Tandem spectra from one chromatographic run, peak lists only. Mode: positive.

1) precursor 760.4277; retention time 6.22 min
strong (>30%): 105.070 121.062 133.059 133.083 177.116 225.125 249.147 444.091 639.370 743.435 744.440
medium (5-30%): 150.098 221.140 243.164 307.276 337.106 365.130 375.198 449.285 627.338 739.411 743.516

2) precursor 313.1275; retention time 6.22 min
strong (>30%): 105.032 149.021 149.058
medium (5-30%): 91.054 149.127 150.062 167.138 177.087 208.172 269.309 272.159 272.195 274.891 277.212

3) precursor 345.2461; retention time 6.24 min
strong (>30%): 105.032 163.073
medium (5-30%): 111.042 129.053 147.062 164.076
weak (<5%): 101.057 130.054 255.195 303.144

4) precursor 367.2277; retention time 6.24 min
strong (>30%): 365.134
weak (<5%): 243.097

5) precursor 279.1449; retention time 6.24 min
strong (>30%): 149.021
medium (5-30%): 105.033 121.027 123.116 150.024 167.031 263.232
weak (<5%): 105.068 111.115 164.114 167.143 168.037 173.047 177.114 179.176 181.156 185.065 201.003 202.186 245.232 246.226 255.892

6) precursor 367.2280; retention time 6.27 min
strong (>30%): 365.135
weak (<5%): 243.098

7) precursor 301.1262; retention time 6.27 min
strong (>30%): 105.035 121.096 177.091 207.095 283.043
medium (5-30%): 129.019 158.071 171.102 206.080 240.234 245.079 258.251 260.113 261.108 261.137 279.127 281.044 293.133 298.072

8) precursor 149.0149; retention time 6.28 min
strong (>30%): 105.031 121.026
medium (5-30%): 122.030 131.998

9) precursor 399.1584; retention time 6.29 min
strong (>30%): 151.095 319.283
medium (5-30%): 125.099 133.084 135.114 137.065 150.144 152.100 160.011 175.143 177.091 183.901 202.115 253.208 257.246 261.157 282.054 362.285 363.294 366.206 372.200 383.185

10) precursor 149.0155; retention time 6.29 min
strong (>30%): 105.033 106.038 121.029 147.078
medium (5-30%): 123.077

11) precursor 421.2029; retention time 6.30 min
strong (>30%): 341.262
medium (5-30%): 131.007 133.102 142.113 147.076 149.118 191.176 205.159 223.168 236.991 241.002 247.236 263.227 271.163 273.239 287.246 342.266 387.252 401.157 401.194 418.186 419.180

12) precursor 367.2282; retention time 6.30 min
strong (>30%): 365.134
medium (5-30%): 327.193 345.204
weak (<5%): 365.348

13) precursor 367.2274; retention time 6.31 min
strong (>30%): 365.134
medium (5-30%): 345.205
weak (<5%): 195.122 243.096 274.206 327.199

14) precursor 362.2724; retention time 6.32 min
strong (>30%): 105.032 163.073 255.192
medium (5-30%): 111.045 129.053 147.060 164.077 273.203
weak (<5%): 101.057 106.036 130.052 150.959 165.087 206.086 241.212 256.195 274.211 275.092 275.237 315.874 326.175 345.256

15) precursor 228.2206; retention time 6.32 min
strong (>30%): 101.959 105.033 106.036 116.970 119.974 128.956 142.065 145.928 149.059 163.936 173.047 181.951 183.096 186.950 187.110 189.109 193.127 193.949 195.113 209.114 226.223

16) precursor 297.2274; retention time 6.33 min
strong (>30%): 169.120 279.230
medium (5-30%): 95.087 107.083 109.098 123.115 127.110 147.116 151.151 153.125 155.143 163.112 170.123 177.090 179.139 191.139 209.152 257.249 261.216 275.253 277.213 280.236

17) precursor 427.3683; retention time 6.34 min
strong (>30%): 324.324
medium (5-30%): 131.112 133.084 135.114 143.091 147.116 169.123 178.108 205.191 213.083 253.221 258.177 291.155 325.326 338.147 367.318 408.342 421.171 425.286
weak (<5%): 129.069 165.088 212.146

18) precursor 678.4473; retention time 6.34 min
strong (>30%): 337.102 365.132
medium (5-30%): 338.112 366.136 367.241 601.314
weak (<5%): 105.031 150.063 247.199 349.180 350.180 363.206 365.274 365.864 367.142 379.146 433.285 475.199 661.385 661.441 662.451 663.412

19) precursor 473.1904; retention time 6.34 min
strong (>30%): 93.069 100.985 133.084 136.119 146.089 149.098 162.138 165.088 168.973 175.146 177.092 179.099 193.202 199.122 215.116 221.132 240.135 293.180 342.096 369.168 426.204 449.226

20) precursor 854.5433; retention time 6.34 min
strong (>30%): 107.049 130.160 133.083 148.083 150.100 173.134 191.147 198.127 221.147 227.124 235.069 235.985 247.204 263.130 375.244 420.274 482.302 500.081 555.803 670.801 773.419 838.573

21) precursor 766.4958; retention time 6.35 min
strong (>30%): 149.095 177.109 365.133 685.370 694.618 749.501 750.508 751.510
medium (5-30%): 107.089 109.100 119.051 129.053 177.088 259.103 265.167 278.167 327.199 400.011 472.273 481.190 673.311 752.182

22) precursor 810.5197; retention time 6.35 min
strong (>30%): 121.066 133.086 215.104 247.202 291.229 793.528 794.540
medium (5-30%): 111.080 125.091 145.064 162.093 178.095 227.061 267.102 375.225 469.947 489.239 667.484 671.223 729.405 763.232 808.503

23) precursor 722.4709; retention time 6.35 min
strong (>30%): 365.137 366.133 379.150 705.473 706.483
medium (5-30%): 105.031 107.078 121.066 177.111 247.201 292.235 367.139 367.254 377.193 380.156 382.111 401.213 416.249 577.289 707.475 719.310 719.450

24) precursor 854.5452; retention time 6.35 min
strong (>30%): 149.096 154.074 178.116 189.106 208.123 247.201 282.094 291.227 292.231 317.232 324.783 333.244 351.194 443.291 451.280 456.133 475.138 569.351 685.833 773.424 802.215 837.562

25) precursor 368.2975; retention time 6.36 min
strong (>30%): 106.085 366.137
medium (5-30%): 91.055 105.074 107.089 156.100 163.071 181.028 227.123 248.983 307.264 308.267 308.671 310.133 327.197 344.892 345.209 346.204 350.306 351.310 365.137 366.302

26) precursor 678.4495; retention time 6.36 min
strong (>30%): 337.102 365.133 366.136
medium (5-30%): 338.106 379.155 661.450 662.452
weak (<5%): 107.089 121.097 123.115 125.097 131.088 133.085 135.084 161.095 202.964 221.134 223.139 309.192 318.260 367.141 379.275

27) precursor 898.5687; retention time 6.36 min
strong (>30%): 95.048 125.097 126.060 131.082 143.072 163.109 183.115 221.135 247.202 299.147 342.029 350.300 371.207 405.217 438.224 476.973 555.353 581.320 645.237 656.354 711.875 862.718

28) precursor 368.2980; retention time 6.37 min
strong (>30%): 106.085 327.196 366.137
medium (5-30%): 88.075 91.053 105.032 107.086 134.088 145.100 185.030 227.127 239.144 243.094 245.221 307.260 308.245 324.074 345.209 346.213 350.301 364.215 365.147

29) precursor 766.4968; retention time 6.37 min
strong (>30%): 177.113 327.199 685.369 749.505 751.509
medium (5-30%): 107.085 131.068 133.084 147.080 166.071 175.105 203.137 204.124 230.203 247.203 248.199 273.219 291.235 294.144 365.139 611.096 750.505

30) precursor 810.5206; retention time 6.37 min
strong (>30%): 147.078 247.202 265.162 273.219 291.226 793.532 794.534
medium (5-30%): 121.064 135.077 159.119 163.079 177.124 205.162 211.070 227.128 365.141 463.241 510.247 534.074 675.283 731.470 796.547

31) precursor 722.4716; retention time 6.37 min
strong (>30%): 105.032 177.089 201.110 377.195 401.214 577.296
medium (5-30%): 111.042 129.052 178.091 273.165 365.132 366.136 378.200 379.151 383.204 402.217 529.263 578.302 601.319 705.343 705.474 706.483

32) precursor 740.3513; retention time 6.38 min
strong (>30%): 105.032 111.042 177.089 201.110 377.192 401.215 577.297
medium (5-30%): 101.058 129.054 178.091 202.116 378.197 395.199 402.211 523.252 529.263 578.303 595.311 601.318 705.355 723.360 725.364

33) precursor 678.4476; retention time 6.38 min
strong (>30%): 337.101 365.133 661.448
medium (5-30%): 133.082 145.067 149.095 177.110 247.203 338.107 366.138 379.149 380.156 535.298 597.318 662.458
weak (<5%): 219.121 227.136 291.232 335.181 335.255 349.177 425.364

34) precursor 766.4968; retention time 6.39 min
strong (>30%): 247.203 749.506 750.503
medium (5-30%): 119.039 119.088 121.063 131.068 133.091 147.078 163.111 163.158 177.111 251.150 271.145 291.230 353.215 365.135 379.295 441.309 705.460 745.914 751.506

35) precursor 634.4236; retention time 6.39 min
strong (>30%): 337.101 617.425 618.425
medium (5-30%): 121.064 133.085 147.114 149.106 177.112 209.118 247.204 265.160 273.229 283.176 291.230 338.104 339.153 366.153 463.303 491.281 551.083 600.273 617.778

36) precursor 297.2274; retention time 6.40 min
strong (>30%): 153.126 183.135 233.226 251.237 261.219 279.230 280.230
medium (5-30%): 105.032 109.101 135.114 137.095 137.130 141.124 155.105 157.052 165.163 169.159 181.121 181.154 234.228 243.208 252.237

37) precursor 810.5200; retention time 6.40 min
strong (>30%): 89.055 119.089 120.083 121.064 147.079 147.131 175.096 190.169 199.144 257.063 268.156 284.125 313.173 321.178 456.193 487.227 488.246 557.257 696.270 729.400 793.531 794.533

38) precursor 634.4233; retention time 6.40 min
strong (>30%): 337.103 617.424
medium (5-30%): 177.109 221.135 247.201 265.159 291.227 319.224 335.253 338.103 491.283 618.429 619.436
weak (<5%): 121.062 133.084 134.088 175.094 235.129 266.167 283.172 292.231 620.438

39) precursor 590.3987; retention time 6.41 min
strong (>30%): 573.398 574.399
medium (5-30%): 121.064 127.145 131.071 133.085 177.110 221.134 235.140 247.205 253.143 291.227 318.246 335.251 336.262 359.186 379.146 447.252 448.252 529.369 575.405
weak (<5%): 165.093

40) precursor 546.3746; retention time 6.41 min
strong (>30%): 403.225 529.370 530.373
medium (5-30%): 91.053 97.109 103.050 121.066 123.066 133.083 177.111 197.129 209.117 221.139 247.204 291.230 292.231 333.262 335.255 337.104 404.234 485.349 531.383

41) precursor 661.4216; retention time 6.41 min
strong (>30%): 133.084 177.109 221.136 291.231 298.161 365.132 366.136 535.310 652.946 658.505 659.511
medium (5-30%): 151.120 194.126 248.206 257.255 265.157 297.170 367.238 368.242 453.331 536.321 617.423

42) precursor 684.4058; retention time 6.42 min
strong (>30%): 199.092 243.118 303.135 367.244 597.321 598.321
medium (5-30%): 142.058 171.057 230.109 337.102 338.108 366.130 367.130 368.247 419.222 435.217 436.226 611.336 680.480 681.431 681.488 682.472

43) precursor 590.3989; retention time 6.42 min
strong (>30%): 573.396 574.399
medium (5-30%): 119.087 121.063 133.085 177.110 247.201 291.227 335.252 447.254 575.408
weak (<5%): 91.053 104.055 117.073 191.105 221.134 266.164 279.153 379.274 448.269 485.334 529.369

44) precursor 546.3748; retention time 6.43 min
strong (>30%): 529.371
medium (5-30%): 121.062 133.085 177.110 335.255 403.229 404.232 530.376
weak (<5%): 107.050 117.068 131.070 211.125 221.132 235.127 253.139 291.228 292.230 317.248 336.263 337.099 529.462 531.383

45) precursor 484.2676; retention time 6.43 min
strong (>30%): 177.089
medium (5-30%): 105.032 111.042 123.041 141.113 163.132 178.096 271.153 273.166 291.226 345.222 346.230 349.163 350.173 359.207 402.256 467.267
weak (<5%): 209.113 243.158 255.155 283.170 466.265

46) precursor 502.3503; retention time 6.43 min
strong (>30%): 359.205 485.347 486.349
medium (5-30%): 105.072 119.083 121.063 122.001 127.149 133.083 143.087 160.966 177.112 209.116 227.124 253.134 291.230 307.178 335.254 360.209 435.208 460.159 494.831

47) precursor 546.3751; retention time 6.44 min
strong (>30%): 529.370 530.375
medium (5-30%): 133.084 165.088 177.111 221.136 247.203 265.157 291.226 315.174 335.257 337.103 403.231 404.233 485.345 531.378
weak (<5%): 107.086 121.063 147.077 149.095 209.117 336.267

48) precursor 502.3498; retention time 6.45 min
strong (>30%): 359.204 485.346 486.349
medium (5-30%): 133.085 149.091 165.090 177.109 209.116 248.211 253.139 265.167 291.230 315.172 335.259 360.207 361.212 407.338 424.359 441.310 487.353
weak (<5%): 183.099 365.126

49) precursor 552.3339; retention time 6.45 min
strong (>30%): 102.067 127.038 128.036 168.106 177.110 199.087 221.136 243.116 243.148 252.165 259.115 265.162 287.147 384.244 439.515 442.480 465.243 526.989 527.309 527.346 527.994 550.332

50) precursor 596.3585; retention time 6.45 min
strong (>30%): 105.034 149.057 163.074 193.084 341.101 369.133
medium (5-30%): 133.084 164.079 177.110 221.109 221.129 243.121 291.080 349.115 379.787 505.788 514.058 560.359 586.907 587.415 588.396 589.889

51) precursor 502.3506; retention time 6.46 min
strong (>30%): 359.204 407.334 485.345
medium (5-30%): 121.061 133.084 177.110 209.115 221.136 239.146 291.229 335.257 360.206 408.334 424.361 486.348 487.351
weak (<5%): 107.087 147.078 247.204 292.232 336.259 425.364

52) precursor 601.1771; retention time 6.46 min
strong (>30%): 105.031 139.008 163.075 165.089 166.086 178.113 221.138 233.077 243.153 252.127 290.145 298.738 343.277 345.302 365.133 407.325 419.174 510.714 552.854 571.887 594.422 596.396

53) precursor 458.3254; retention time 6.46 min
strong (>30%): 315.179 441.318
medium (5-30%): 121.063 122.066 133.084 165.088 201.111 209.116 227.122 291.229 316.182 317.183 335.254 442.323
weak (<5%): 105.058 118.075 163.074 313.234 349.126 369.184 443.323 456.272

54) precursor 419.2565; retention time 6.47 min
strong (>30%): 105.032 163.073
medium (5-30%): 88.021 101.059 128.149 133.088 164.079 165.079 171.117 210.115 211.131 220.108 221.135 245.227 272.159 281.140 318.192 357.196 379.144 397.268 401.217 417.183

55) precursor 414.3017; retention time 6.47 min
strong (>30%): 271.153
medium (5-30%): 105.033 121.059 123.042 133.085 163.074 165.090 171.099 177.102 209.120 248.206 272.155 291.226 397.293 398.298
weak (<5%): 122.067 127.145 210.121 212.051 227.124 335.263 412.356

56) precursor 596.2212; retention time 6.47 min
strong (>30%): 105.032 149.058 163.074 341.099
medium (5-30%): 106.033 133.082 150.062 164.078 193.084 194.087 221.115 342.105 369.129 399.140 579.214
weak (<5%): 177.085 177.114 188.107 252.153 343.104 370.140 407.300

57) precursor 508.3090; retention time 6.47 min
strong (>30%): 429.315 430.318
medium (5-30%): 133.085 166.088 171.061 177.092 177.110 221.139 227.025 309.189 350.267 407.334 408.339 460.173
weak (<5%): 101.059 217.010 218.060 236.942 258.247 371.152 421.215 505.307

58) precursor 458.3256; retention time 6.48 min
strong (>30%): 315.180 441.320
medium (5-30%): 121.064 127.145 133.083 134.081 147.078 165.086 177.109 181.914 209.051 241.993 244.157 265.030 271.151 291.230 309.178 325.242 371.150 409.305 428.276 442.317

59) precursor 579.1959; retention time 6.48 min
strong (>30%): 105.031 149.058 163.074 193.084
medium (5-30%): 106.035 133.083 150.059 150.944 164.076 177.114 183.212 194.090 221.116 265.162 269.172 288.150 341.095 399.146 450.782 571.898 574.377 576.414

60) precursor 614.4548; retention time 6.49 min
strong (>30%): 109.100 133.085 147.116 166.091 175.146 177.109 221.138 243.233 244.148 268.217 271.256 301.231 319.222 337.101 405.281 415.249 565.779 582.870 595.449 597.454 598.456 612.463

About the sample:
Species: Homo sapiens
Instrument: maXis
Material: skin swab
Data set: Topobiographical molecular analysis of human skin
